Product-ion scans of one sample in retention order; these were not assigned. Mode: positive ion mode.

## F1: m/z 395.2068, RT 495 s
Peak m/z	INTENSITY
119.0860	763
147.0807	1000
147.1171	901
171.1170	717
175.1121	677
187.1117	612
215.1068	933
217.1221	728
229.1230	664
243.1019	760
257.1179	938
257.1541	744
275.1282	665
285.1129	713
285.1494	671
299.1647	652
303.1234	776
303.1597	561
317.1389	698
317.1756	804
335.1858	771
363.1851	551

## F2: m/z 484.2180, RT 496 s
Peak m/z	INTENSITY
269.1180	524
287.1288	463
297.1126	563
311.1286	540
315.1234	535
315.1602	440
329.1392	651
339.1602	491
343.1178	476
343.1551	501
357.1334	744
357.1711	559
371.1882	508
375.1440	691
389.1594	818
389.1982	481
403.1318	522
407.1671	497
417.1519	458
417.2003	703
435.1583	1000
449.1687	497

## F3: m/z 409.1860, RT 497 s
Peak m/z	INTENSITY
157.1018	478
173.0964	494
183.1170	455
211.1118	590
215.1068	536
229.1224	605
239.1074	631
243.1010	453
243.1385	625
253.1224	627
257.1172	709
271.1332	979
281.1176	459
285.1125	562
299.1280	1000
313.1437	614
317.1384	732
331.1541	886
349.1650	502
359.1483	627
377.1605	711
409.1914	840

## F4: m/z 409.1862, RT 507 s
Peak m/z	INTENSITY
183.1169	469
187.1121	520
211.1125	621
215.1071	593
225.1281	451
229.1228	782
239.1077	688
243.1018	511
243.1391	565
253.1226	470
257.1175	858
271.1335	810
285.1131	516
289.1440	553
299.1285	1000
303.1234	559
317.1388	974
331.1546	812
345.1334	592
359.1479	492
377.1583	737
409.1840	771

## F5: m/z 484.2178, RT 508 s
Peak m/z	INTENSITY
269.1174	481
283.1333	404
297.1122	479
297.1487	461
315.1225	559
315.1599	408
325.1436	414
329.1386	660
329.1746	409
343.1549	402
357.1327	622
357.1703	590
371.1865	413
375.1417	675
385.1671	411
389.1588	697
389.1978	483
407.1675	488
417.1421	448
417.1911	527
435.1578	1000
449.1675	465

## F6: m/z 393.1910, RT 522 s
Peak m/z	INTENSITY
171.1169	461
199.1121	462
213.1273	606
227.1067	607
227.1431	454
241.1226	655
255.1382	1000
259.1328	450
269.1530	577
273.1143	435
273.1493	604
283.1334	730
287.1285	464
287.1646	506
297.1491	535
301.1438	742
315.1597	901
319.1550	521
333.1709	542
343.1538	525
361.1662	718
393.1951	799

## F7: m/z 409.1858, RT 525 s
Peak m/z	INTENSITY
157.1011	476
173.0966	528
211.1128	586
215.1066	498
229.1223	866
243.1017	502
243.1384	779
253.1234	549
257.1172	890
257.1544	491
271.1335	986
285.1167	569
285.1458	545
289.1448	490
299.1284	1000
299.1646	753
303.1591	487
317.1388	917
331.1543	721
345.1335	508
377.1567	578
409.1905	825

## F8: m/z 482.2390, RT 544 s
Peak m/z	INTENSITY
145.1013	169
173.0964	142
229.1221	148
267.1392	213
281.1183	142
295.1345	154
299.1290	145
309.1501	191
313.1451	220
327.1608	242
337.1448	188
341.1401	154
355.1561	229
369.1691	153
373.1662	194
387.1794	264
401.1548	169
405.1916	170
415.1714	253
433.1855	434
465.2126	179
482.2434	1000

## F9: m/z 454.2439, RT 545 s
Peak m/z	INTENSITY
184.0734	993
229.1225	423
281.1544	422
285.1494	434
299.1287	451
299.1651	628
313.1438	453
317.1389	490
327.1603	865
341.1754	484
345.1333	552
345.1708	590
355.1548	503
359.1863	810
373.1653	546
377.1565	456
377.2006	518
387.1824	911
405.1524	580
405.1923	1000
419.2104	630
437.2279	424

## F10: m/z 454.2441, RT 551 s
Peak m/z	INTENSITY
104.1076	500
184.0735	1000
225.1277	408
257.1176	431
267.1383	488
271.1334	437
281.1538	382
285.1490	520
299.1279	415
299.1644	625
313.1440	594
327.1599	790
341.1752	480
345.1332	387
345.1706	645
359.1859	744
373.1656	637
377.2000	479
387.1805	939
405.1523	514
405.1974	892
419.2071	672

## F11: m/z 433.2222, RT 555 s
Peak m/z	INTENSITY
93.0704	91
107.0863	108
119.0858	87
121.1015	91
133.1015	90
145.1012	89
157.1011	102
161.0962	88
171.1171	89
173.0964	85
253.1225	100
267.1384	103
295.1335	94
295.1697	87
323.1639	91
327.1596	92
341.1760	110
355.1908	118
401.1525	88
401.2031	102
415.2144	99
433.2268	1000

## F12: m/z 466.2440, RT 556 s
Peak m/z	INTENSITY
119.0857	300
184.0738	521
251.1440	353
269.1179	313
269.1528	313
283.1333	396
293.1542	304
297.1490	518
311.1281	309
311.1647	571
325.1434	319
329.1757	385
339.1598	581
353.1747	338
357.1704	584
371.1862	829
385.1640	410
389.2014	404
399.1806	705
417.1945	1000
431.2028	576
449.2209	502

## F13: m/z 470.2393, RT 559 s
Peak m/z	INTENSITY
173.0961	395
241.1234	421
255.1382	419
269.1176	496
283.1330	500
287.1284	503
297.1491	391
301.1439	550
311.1280	471
311.1646	386
315.1599	454
325.1438	567
329.1387	550
343.1543	880
357.1704	465
361.1649	768
371.1486	561
375.1800	533
389.1594	733
403.1707	611
421.1857	1000
435.1959	475

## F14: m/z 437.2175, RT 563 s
Peak m/z	INTENSITY
93.0705	266
105.0705	240
107.0860	276
133.1016	261
145.1015	252
157.1015	277
173.0964	240
215.1069	244
225.1278	248
229.1223	273
253.1238	283
267.1383	316
295.1329	295
299.1274	251
299.1646	307
313.1438	276
327.1594	428
345.1710	241
359.1862	318
387.1825	295
405.1947	439
437.2232	1000

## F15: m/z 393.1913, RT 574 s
Peak m/z	INTENSITY
107.0860	440
145.1014	419
157.1009	603
171.1171	429
173.0963	477
199.1117	455
213.1273	447
227.1079	480
227.1430	513
241.1225	804
255.1382	709
269.1526	494
273.1486	645
283.1330	829
287.1644	925
301.1436	864
315.1591	891
333.1700	514
343.1539	543
347.1859	1000
361.1638	615
393.1895	832

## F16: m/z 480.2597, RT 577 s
Peak m/z	INTENSITY
93.0706	464
105.0703	459
107.0860	538
119.0858	420
133.1012	429
173.0962	436
184.0735	505
293.1543	511
307.1695	420
311.1645	456
325.1803	636
339.1602	463
353.1754	669
371.1865	626
385.2014	754
399.1828	477
403.2187	441
413.1965	1000
431.1653	432
431.2129	869
444.2667	856
445.2195	724

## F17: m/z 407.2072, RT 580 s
Peak m/z	INTENSITY
119.0858	413
121.1016	447
133.1016	422
157.1011	404
171.1173	499
173.0960	428
199.1116	458
227.1074	407
227.1426	405
237.1285	419
241.1236	472
255.1383	886
269.1540	650
283.1332	542
287.1650	438
297.1488	879
315.1593	1000
329.1750	576
343.1543	572
357.1696	436
375.1820	860
407.2133	743

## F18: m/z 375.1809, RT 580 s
Peak m/z	INTENSITY
173.0960	330
183.1171	429
195.1175	374
209.1327	430
213.1274	371
223.1127	416
227.1073	346
237.1274	530
241.1220	573
255.1385	635
265.1231	430
269.1540	452
283.1331	748
283.1686	346
297.1487	530
297.1854	329
301.1436	387
315.1593	725
343.1537	680
343.1915	406
357.2068	347
375.1792	1000

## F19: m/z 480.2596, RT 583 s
Peak m/z	INTENSITY
81.0706	391
105.0706	349
107.0860	448
109.1018	341
119.0859	383
121.1014	344
133.1012	383
145.1015	385
152.1071	506
157.1016	437
269.1207	352
293.1537	365
311.1643	445
325.1804	474
353.1749	650
371.1857	602
385.2011	572
399.1805	444
413.1940	778
431.2091	1000
445.2188	595
463.2356	523

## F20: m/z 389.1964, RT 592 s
Peak m/z	INTENSITY
95.0862	287
107.0859	302
109.0652	288
119.0857	286
157.1013	322
171.1168	311
197.1326	493
209.1332	362
213.1273	290
227.1067	290
237.1281	315
251.1436	502
255.1386	387
269.1540	524
279.1381	414
283.1693	307
297.1486	688
311.1642	611
315.1587	310
329.1749	559
357.1694	587
389.1946	1000

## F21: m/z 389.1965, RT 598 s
Peak m/z	INTENSITY
107.0860	519
109.1015	536
119.0860	466
133.1015	466
145.1012	430
157.1014	534
183.1167	435
209.1332	459
223.1124	438
237.1286	483
251.1436	541
255.1389	587
269.1537	552
279.1380	463
283.1696	432
297.1489	936
311.1645	563
315.1594	425
325.1443	444
329.1750	659
357.1699	858
389.1938	1000

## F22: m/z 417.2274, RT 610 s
Peak m/z	INTENSITY
95.0861	411
105.0704	417
107.0861	552
119.0861	569
121.1016	462
131.0858	333
133.1015	521
145.1017	432
157.1013	360
159.1168	404
171.1170	331
173.0961	351
187.1123	382
209.1330	400
265.1594	326
297.1862	358
307.1708	398
325.1808	502
339.1964	447
367.1906	371
385.2042	618
417.2333	1000

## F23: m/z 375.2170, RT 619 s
Peak m/z	INTENSITY
95.0862	382
109.1015	501
119.0859	561
133.1014	439
137.0963	876
145.1014	356
157.1015	351
159.1171	348
171.1169	456
187.1125	414
213.1276	354
223.1487	486
236.9723	836
241.1223	375
255.1385	424
255.1746	461
265.1589	444
283.1698	764
297.1854	461
315.1962	613
325.1805	363
343.1912	1000

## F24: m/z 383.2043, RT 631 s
Peak m/z	INTENSITY
93.0704	634
95.0861	880
105.0702	751
107.0860	791
109.1015	657
119.0858	830
121.1017	713
131.0858	612
133.1017	851
135.0809	565
145.1017	747
157.1013	711
159.1173	797
161.0965	578
171.1170	807
173.0965	563
309.1856	623
323.1643	894
323.2014	907
351.1606	572
351.1998	1000
365.2121	773

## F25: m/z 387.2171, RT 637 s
Peak m/z	INTENSITY
91.0548	260
93.0705	268
95.0861	346
107.0858	337
109.1017	372
119.0857	307
121.1013	331
131.0862	274
133.1016	457
145.1013	309
157.1008	293
171.1171	357
185.1319	276
199.1123	264
253.1597	251
267.1744	292
295.1700	488
309.1849	283
327.1963	355
355.1897	475
355.2279	336
387.2131	1000

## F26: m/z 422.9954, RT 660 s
Peak m/z	INTENSITY
81.0705	80
91.0549	60
93.0707	57
95.0863	112
107.0863	95
109.1017	69
111.0810	59
119.0859	45
121.1018	57
123.1176	51
133.1013	91
143.0858	61
149.0964	73
159.1174	53
171.1169	63
173.0969	53
185.1332	53
187.1128	44
247.1477	51
363.2327	47
391.2280	72
422.9959	1000

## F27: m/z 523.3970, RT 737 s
Peak m/z	INTENSITY
93.0705	58
119.0864	43
446.8420	52
487.3822	164
523.4016	1000

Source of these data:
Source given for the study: environmental samples
Mass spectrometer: Q Exactive
Preparation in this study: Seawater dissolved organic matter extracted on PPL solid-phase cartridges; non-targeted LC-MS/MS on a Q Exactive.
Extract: PPL solid-phase extraction
Material: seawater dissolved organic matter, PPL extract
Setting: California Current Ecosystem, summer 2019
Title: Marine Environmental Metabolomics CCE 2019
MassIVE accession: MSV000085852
